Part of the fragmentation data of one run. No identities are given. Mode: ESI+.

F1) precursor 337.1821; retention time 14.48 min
peaks <- data.frame(mz = c(165.130, 169.077, 179.121, 183.055, 193.104, 209.084, 211.112, 223.128, 225.129, 237.167, 238.161, 239.161, 251.159, 252.162, 253.198, 264.206, 265.193, 266.176, 267.181, 278.224, 279.208, 281.212, 283.225, 285.252, 289.245, 291.220, 293.217, 305.241, 307.238, 309.276, 315.259, 329.248, 331.262, 332.247, 333.240, 334.274),
  intensity = c(60, 161, 56, 77, 62, 57, 80, 131, 98, 830, 124, 267, 352, 75, 104, 52, 161, 57, 70, 59, 123, 93, 149, 139, 63, 53, 78, 62, 72, 59, 65, 131, 1000, 145, 847, 120))

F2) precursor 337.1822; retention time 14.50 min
peaks <- data.frame(mz = c(165.131, 169.053, 179.121, 183.068, 193.098, 205.088, 209.074, 211.086, 223.094, 225.110, 237.135, 238.114, 239.129, 250.167, 251.151, 252.114, 253.175, 265.168, 267.178, 278.157, 279.235, 281.218, 283.170, 285.190, 289.227, 292.271, 293.205, 305.247, 307.230, 309.247, 315.217, 329.194, 331.257, 332.225, 333.238, 334.225),
  intensity = c(58, 151, 64, 80, 60, 50, 57, 78, 133, 106, 826, 105, 279, 53, 368, 72, 110, 201, 72, 61, 140, 90, 145, 134, 61, 50, 81, 65, 72, 60, 61, 143, 1000, 157, 859, 118))

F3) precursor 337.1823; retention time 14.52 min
peaks <- data.frame(mz = c(165.092, 169.057, 179.136, 183.092, 193.139, 209.083, 211.101, 223.128, 225.187, 235.130, 237.152, 238.154, 239.143, 251.174, 252.188, 253.196, 265.186, 266.184, 267.180, 278.195, 279.204, 281.207, 283.225, 285.254, 289.232, 291.197, 293.222, 305.189, 307.258, 309.253, 315.267, 329.273, 331.258, 332.260, 333.274, 334.266),
  intensity = c(72, 162, 64, 74, 63, 58, 78, 139, 113, 54, 852, 113, 282, 377, 67, 116, 188, 54, 72, 61, 129, 92, 174, 156, 61, 54, 83, 62, 66, 65, 60, 152, 1000, 164, 873, 116))

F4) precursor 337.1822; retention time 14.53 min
peaks <- data.frame(mz = c(165.097, 169.023, 179.113, 183.054, 193.095, 205.095, 209.067, 211.070, 223.125, 225.105, 237.115, 238.114, 239.122, 251.148, 252.144, 253.157, 264.168, 265.177, 267.191, 277.165, 278.190, 279.190, 281.195, 283.181, 285.199, 289.228, 293.206, 305.220, 307.232, 309.266, 315.259, 329.212, 331.242, 332.246, 333.227, 334.244),
  intensity = c(59, 152, 57, 82, 63, 51, 53, 69, 130, 107, 821, 119, 267, 353, 70, 99, 57, 173, 80, 51, 57, 128, 83, 147, 127, 63, 75, 69, 67, 63, 56, 133, 1000, 158, 800, 114))

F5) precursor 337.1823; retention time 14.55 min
peaks <- data.frame(mz = c(165.117, 169.103, 179.168, 183.067, 193.127, 209.131, 211.127, 223.152, 225.150, 237.160, 238.156, 239.153, 251.170, 252.166, 253.197, 264.237, 265.184, 266.191, 267.222, 277.210, 278.207, 279.232, 281.189, 283.238, 285.267, 289.262, 291.196, 293.222, 305.250, 307.266, 309.278, 329.276, 331.293, 332.260, 333.265, 334.285),
  intensity = c(63, 162, 60, 84, 67, 57, 87, 138, 108, 905, 118, 286, 386, 68, 116, 57, 183, 59, 85, 55, 69, 134, 82, 155, 141, 60, 54, 77, 67, 65, 59, 142, 1000, 163, 904, 120))

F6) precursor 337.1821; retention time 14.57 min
peaks <- data.frame(mz = c(165.113, 169.056, 179.105, 183.065, 193.056, 209.100, 211.080, 223.095, 225.125, 237.118, 238.130, 239.121, 250.211, 251.145, 252.146, 253.165, 264.173, 265.160, 267.163, 278.202, 279.191, 281.165, 283.192, 285.202, 289.234, 291.163, 293.216, 305.173, 307.218, 309.246, 315.235, 329.238, 331.255, 332.243, 333.240, 334.236),
  intensity = c(62, 158, 59, 80, 61, 59, 75, 128, 100, 797, 107, 269, 57, 339, 73, 104, 53, 188, 78, 60, 124, 82, 146, 144, 61, 56, 74, 62, 62, 60, 54, 153, 1000, 155, 842, 123))

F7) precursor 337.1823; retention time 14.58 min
peaks <- data.frame(mz = c(165.126, 169.074, 179.122, 183.058, 193.128, 197.081, 209.077, 211.112, 223.143, 225.140, 237.147, 238.146, 239.156, 251.171, 252.168, 253.209, 264.190, 265.184, 266.199, 267.174, 277.180, 278.206, 279.216, 281.212, 283.212, 285.228, 289.247, 293.205, 305.216, 307.255, 309.229, 329.252, 331.273, 332.293, 333.275, 334.284),
  intensity = c(56, 157, 58, 76, 57, 58, 57, 78, 126, 110, 868, 112, 291, 363, 80, 108, 54, 183, 54, 73, 56, 58, 122, 75, 157, 152, 57, 83, 62, 68, 55, 139, 1000, 149, 876, 120))

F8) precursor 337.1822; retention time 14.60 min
peaks <- data.frame(mz = c(165.082, 169.049, 179.077, 183.060, 193.119, 211.086, 223.122, 225.107, 237.118, 238.115, 239.122, 250.192, 251.166, 252.140, 253.163, 264.176, 265.151, 267.170, 277.144, 278.172, 279.195, 281.162, 283.210, 285.219, 289.205, 291.193, 293.186, 305.155, 307.215, 309.224, 315.211, 329.225, 331.246, 332.245, 333.225, 334.238),
  intensity = c(55, 166, 56, 87, 66, 65, 128, 98, 752, 108, 268, 56, 356, 76, 103, 53, 188, 77, 59, 54, 126, 96, 162, 152, 57, 54, 75, 51, 71, 52, 52, 123, 1000, 164, 784, 114))

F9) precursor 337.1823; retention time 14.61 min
peaks <- data.frame(mz = c(165.137, 169.083, 179.120, 183.066, 193.128, 209.109, 211.127, 219.184, 223.147, 225.155, 237.154, 238.137, 239.165, 251.177, 252.174, 253.177, 265.202, 266.183, 267.207, 278.202, 279.225, 281.237, 283.244, 285.236, 289.254, 291.241, 293.200, 305.215, 307.255, 309.276, 315.253, 329.286, 331.258, 332.239, 333.272, 334.294),
  intensity = c(59, 167, 55, 81, 58, 65, 77, 49, 138, 109, 789, 114, 264, 344, 72, 111, 189, 48, 70, 60, 135, 85, 146, 149, 54, 62, 77, 64, 67, 56, 58, 147, 1000, 148, 813, 109))

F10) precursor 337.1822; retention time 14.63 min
peaks <- data.frame(mz = c(165.096, 169.064, 179.089, 183.054, 193.087, 209.058, 211.078, 223.117, 225.118, 235.158, 237.135, 238.120, 239.116, 251.144, 252.119, 253.141, 264.144, 265.148, 267.135, 277.188, 278.155, 279.153, 281.171, 283.192, 285.212, 289.215, 293.174, 305.170, 307.219, 309.230, 315.231, 329.216, 331.219, 332.232, 333.227, 334.223),
  intensity = c(53, 158, 55, 79, 71, 52, 76, 124, 103, 54, 818, 116, 290, 348, 76, 109, 54, 176, 78, 54, 53, 132, 88, 169, 136, 56, 77, 70, 71, 59, 58, 149, 1000, 140, 780, 109))

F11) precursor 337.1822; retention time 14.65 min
peaks <- data.frame(mz = c(165.115, 169.079, 179.153, 183.083, 193.135, 209.088, 211.126, 223.145, 225.153, 237.171, 238.154, 239.156, 250.203, 251.179, 252.174, 253.203, 264.192, 265.206, 267.201, 278.230, 279.225, 281.215, 283.223, 285.240, 289.241, 291.205, 292.283, 293.229, 305.244, 307.251, 309.281, 329.273, 331.276, 332.290, 333.265, 334.287),
  intensity = c(54, 166, 59, 82, 55, 54, 74, 134, 102, 792, 117, 290, 51, 352, 73, 100, 53, 182, 72, 57, 121, 93, 158, 133, 57, 64, 58, 79, 67, 65, 58, 152, 1000, 153, 786, 116))

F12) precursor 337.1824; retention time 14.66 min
peaks <- data.frame(mz = c(165.087, 169.043, 183.055, 193.071, 209.072, 211.085, 223.089, 225.108, 237.121, 238.110, 239.113, 250.148, 251.155, 252.145, 253.147, 264.168, 265.165, 266.167, 267.177, 277.159, 278.188, 279.167, 281.182, 283.207, 285.220, 289.185, 291.188, 293.190, 305.176, 307.206, 309.235, 329.241, 331.225, 332.222, 333.221, 334.232),
  intensity = c(68, 162, 89, 57, 61, 75, 141, 113, 860, 118, 268, 57, 377, 77, 111, 59, 192, 57, 81, 62, 60, 121, 82, 165, 156, 58, 61, 80, 73, 75, 58, 155, 1000, 159, 813, 116))

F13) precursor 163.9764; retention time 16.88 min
peaks <- data.frame(mz = c(117.992, 118.988, 131.986, 133.008, 133.956, 135.112, 136.050, 149.939),
  intensity = c(174, 22, 1000, 28, 433, 26, 22, 22))

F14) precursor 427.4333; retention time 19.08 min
peaks <- data.frame(mz = c(339.685, 395.378, 396.038),
  intensity = c(1000, 699, 678))

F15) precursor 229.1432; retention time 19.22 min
peaks <- data.frame(mz = c(111.095, 129.103, 141.145, 147.052, 185.140, 187.144, 193.163, 197.048, 211.142),
  intensity = c(59, 372, 47, 412, 21, 21, 127, 47, 1000))

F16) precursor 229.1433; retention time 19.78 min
peaks <- data.frame(mz = c(111.100, 129.103, 141.116, 147.095, 193.116, 197.087, 211.137),
  intensity = c(65, 310, 41, 367, 106, 36, 1000))

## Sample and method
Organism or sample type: Homo sapiens
Instrument: LTQ Orbitrap Velos (Thermo Scientific)
Material: maternal plasma
Data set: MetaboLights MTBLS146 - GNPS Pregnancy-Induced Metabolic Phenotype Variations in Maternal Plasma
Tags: Homo sapiens
